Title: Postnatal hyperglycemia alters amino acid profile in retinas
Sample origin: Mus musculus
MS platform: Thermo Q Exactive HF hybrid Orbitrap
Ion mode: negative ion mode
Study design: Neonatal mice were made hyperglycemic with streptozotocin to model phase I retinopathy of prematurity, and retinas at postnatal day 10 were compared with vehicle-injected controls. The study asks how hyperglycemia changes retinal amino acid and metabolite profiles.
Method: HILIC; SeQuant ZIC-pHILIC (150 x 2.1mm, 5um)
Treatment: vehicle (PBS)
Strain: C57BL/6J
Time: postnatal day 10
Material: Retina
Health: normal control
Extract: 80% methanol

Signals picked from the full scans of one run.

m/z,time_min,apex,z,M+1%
434.1413,6.59,3.7e4,-,-
448.1029,6.59,2.8e4,-,-
397.0919,6.59,2.7e4,-,-
299.0195,6.59,2.3e4,-,-
245.0688,6.59,1.7e4,-,-
156.0655,6.59,1.7e4,-,-
110.9972,6.61,1.6e5,-,-
111.0389,6.61,6.8e4,-,-
133.0508,6.64,1.5e5,-,-
121.0508,6.64,1.4e5,-,-
148.0505,6.64,1.4e5,-,-
159.0666,6.64,1.1e5,-,-
171.0667,6.64,1.1e5,-,-
157.0509,6.64,1.0e5,-,-
105.0447,6.64,9.1e4,-,-
147.0665,6.64,8.7e4,-,-
175.0616,6.64,8.6e4,-,-
189.0773,6.64,7.9e4,-,-
177.0773,6.64,7.8e4,-,-
90.0086,6.64,6.6e4,-,-
202.0726,6.64,4.8e4,-,-
116.0242,6.64,4.3e4,-,-
200.0934,6.64,4.0e4,-,-
161.0460,6.64,4.0e4,-,-
161.0822,6.64,3.6e4,-,-
184.0617,6.64,3.6e4,-,-
187.0617,6.64,3.6e4,-,-
117.0194,6.64,3.2e4,-,-
203.0929,6.64,3.1e4,-,-
84.0192,6.64,2.9e4,-,-
210.0777,6.64,2.8e4,-,-
148.0617,6.64,2.7e4,-,-
140.0342,6.64,2.6e4,-,-
309.0337,6.64,2.5e4,-,-
228.0885,6.64,2.5e4,-,-
230.1042,6.64,2.4e4,-,-
152.0454,6.64,2.4e4,-,-
239.1044,6.64,2.3e4,-,-
196.0619,6.64,2.3e4,-,-
133.0395,6.64,2.2e4,-,-
151.0614,6.64,2.1e4,-,-
120.0191,6.64,2.1e4,-,-
188.0568,6.64,2.1e4,-,-
201.0885,6.64,2.0e4,-,-
243.1296,6.67,7.3e4,1,10
108.0191,6.67,6.2e4,-,-
103.0576,6.67,4.7e4,-,-
190.0727,6.67,3.6e4,-,-
106.0595,6.67,3.6e4,-,-
162.0774,6.67,3.6e4,-,-
174.0775,6.67,2.3e4,-,-
127.8961,6.67,2.3e4,-,-
753.1838,6.67,2.0e4,-,-
137.0457,6.67,1.9e4,-,-
422.0873,6.69,1.6e5,-,-
244.0589,6.69,7.7e4,-,-
298.1057,6.69,5.7e4,-,-
125.8991,6.69,4.6e4,-,-
481.1942,6.69,4.0e4,-,-
494.1213,6.69,3.7e4,-,-
301.1402,6.69,2.9e4,-,-
304.0784,6.69,2.8e4,-,-
591.1058,6.69,2.1e4,-,-
775.1664,6.69,1.8e4,-,-
142.0498,6.69,1.8e4,-,-
433.0733,6.72,9.2e4,1,15
110.0236,6.72,9.2e4,-,-
112.0158,6.72,8.7e4,-,-
200.0555,6.72,6.5e4,-,-
180.0326,6.72,5.7e4,-,-
542.1757,6.72,5.2e4,1,22
435.0891,6.72,5.0e4,-,-
454.1500,6.72,4.3e4,-,-
430.1229,6.72,4.0e4,-,-
152.0342,6.72,3.9e4,-,-
413.1675,6.72,3.1e4,-,-
381.0062,6.72,3.0e4,-,-
495.1176,6.75,1.2e5,1,24
189.0031,6.75,7.9e4,-,-
341.0388,6.75,2.5e4,-,-
122.0235,6.75,1.8e4,-,-
110.9980,6.77,1.4e5,-,-
242.9948,6.77,6.0e4,-,-
424.1030,6.77,6.0e4,-,-
394.0924,6.77,5.8e4,1,19
423.0646,6.77,5.1e4,-,-
103.0203,6.77,4.3e4,-,-
94.9964,6.77,2.6e4,-,-
408.1046,6.79,1.1e5,1,21
328.0448,6.79,6.5e4,-,-
170.9958,6.79,4.5e4,-,-
348.0682,6.79,3.3e4,-,-
324.9859,6.79,3.0e4,-,-
667.1348,6.79,2.1e4,-,-
417.1641,6.79,2.0e4,-,-
89.0380,6.82,1.6e5,-,-
110.9972,6.82,9.9e4,-,-
147.0665,6.82,4.8e4,-,-
150.0219,6.82,3.3e4,-,-
96.9836,6.82,1.9e4,-,-
140.0706,6.82,1.9e4,-,-
245.0773,6.84,1.5e5,-,-
147.0439,6.84,9.7e4,-,-
131.0351,6.84,9.0e4,-,-
173.0945,6.84,7.9e4,-,-
157.0510,6.84,5.3e4,-,-
322.9881,6.84,3.0e4,-,-
175.0615,6.84,2.7e4,-,-
378.9667,6.84,2.2e4,-,-
91.0288,6.87,1.1e5,-,-
559.1031,6.87,4.3e4,-,-
380.0975,6.87,3.6e4,-,-
425.0131,6.87,2.6e4,-,-
116.9272,6.87,2.1e4,-,-
165.0676,6.87,2.1e4,-,-
164.0343,6.89,1.7e5,-,-
341.0794,6.89,1.5e5,1,12
135.0024,6.89,1.1e5,-,-
322.0918,6.89,1.0e5,1,12
201.0566,6.89,5.7e4,-,-
164.1081,6.89,5.0e4,-,-
332.1190,6.89,3.5e4,-,-
94.9630,6.89,2.6e4,-,-
437.0675,6.91,5.6e4,-,-
93.0177,6.91,4.8e4,-,-
340.0830,6.91,4.1e4,-,-
310.1373,6.91,2.0e4,-,-
350.1090,6.93,8.0e4,-,-
300.1097,6.93,7.8e4,-,-
480.1124,6.93,5.6e4,-,-
406.0923,6.93,2.8e4,-,-
490.1398,6.93,1.9e4,-,-
205.0279,6.93,1.8e4,-,-
333.0937,6.95,4.6e4,-,-
147.0287,6.95,3.3e4,-,-
451.0717,6.98,1.6e5,1,25
294.0547,6.98,1.5e5,-,-
381.1158,6.98,5.7e4,-,-
309.0255,6.98,4.9e4,-,-
504.1393,6.98,3.6e4,-,-
162.0219,7.00,8.7e4,-,-
329.0364,7.00,7.1e4,-,-
461.7660,7.00,4.5e4,-,-
353.5410,7.00,3.6e4,-,-
296.0997,7.00,2.3e4,-,-
258.0787,7.00,2.2e4,-,-
289.9854,7.02,6.2e4,-,-
336.8980,7.02,2.8e4,-,-
134.0223,7.02,2.4e4,-,-
287.9893,7.04,1.4e5,-,-
188.0602,7.04,6.1e4,-,-
88.7911,7.04,5.6e4,-,-
269.9786,7.04,5.5e4,-,-
609.0929,7.04,4.0e4,-,-
114.0231,7.04,3.8e4,-,-
133.8870,7.04,3.0e4,-,-
69.8359,7.04,2.2e4,-,-
223.0387,7.06,1.3e5,-,-
219.0128,7.06,1.1e5,-,-
222.8566,7.06,9.8e4,-,-
346.1187,7.06,8.2e4,-,-
308.9962,7.06,6.8e4,-,-
192.9971,7.06,6.4e4,-,-
186.9941,7.06,5.4e4,-,-
223.9632,7.06,5.3e4,-,-
279.3430,7.06,4.6e4,-,-
461.7712,7.06,4.3e4,-,-
473.0538,7.06,3.9e4,-,-
89.2553,7.06,3.6e4,-,-
186.9987,7.06,3.4e4,-,-
226.2673,7.06,3.4e4,-,-
100.5639,7.06,3.2e4,-,-
72.9919,7.06,3.2e4,-,-
78.2936,7.06,2.9e4,-,-
179.0550,7.08,1.5e5,-,-
226.0826,7.08,9.4e4,-,-
80.0106,7.08,8.0e4,-,-
225.0622,7.08,4.8e4,-,-
157.0859,7.08,4.5e4,-,-
628.5209,7.08,4.2e4,-,-
294.0486,7.08,3.8e4,-,-
267.1095,7.08,3.6e4,-,-
226.2700,7.08,3.4e4,-,-
133.0302,7.08,3.4e4,-,-
157.1307,7.08,3.3e4,-,-
146.0348,7.08,3.1e4,-,-
271.9749,7.08,3.0e4,-,-
115.4428,7.08,3.0e4,-,-
133.8861,7.08,2.6e4,-,-
165.0389,7.08,2.5e4,-,-
115.4432,7.08,2.3e4,-,-
122.0347,7.10,1.6e5,-,-
121.0507,7.10,1.6e5,-,-
175.0616,7.10,1.5e5,-,-
159.0664,7.10,1.5e5,-,-
171.0665,7.10,1.4e5,-,-
110.0347,7.10,1.4e5,-,-
147.0664,7.10,1.4e5,-,-
136.0504,7.10,1.3e5,-,-
150.0661,7.10,1.3e5,-,-
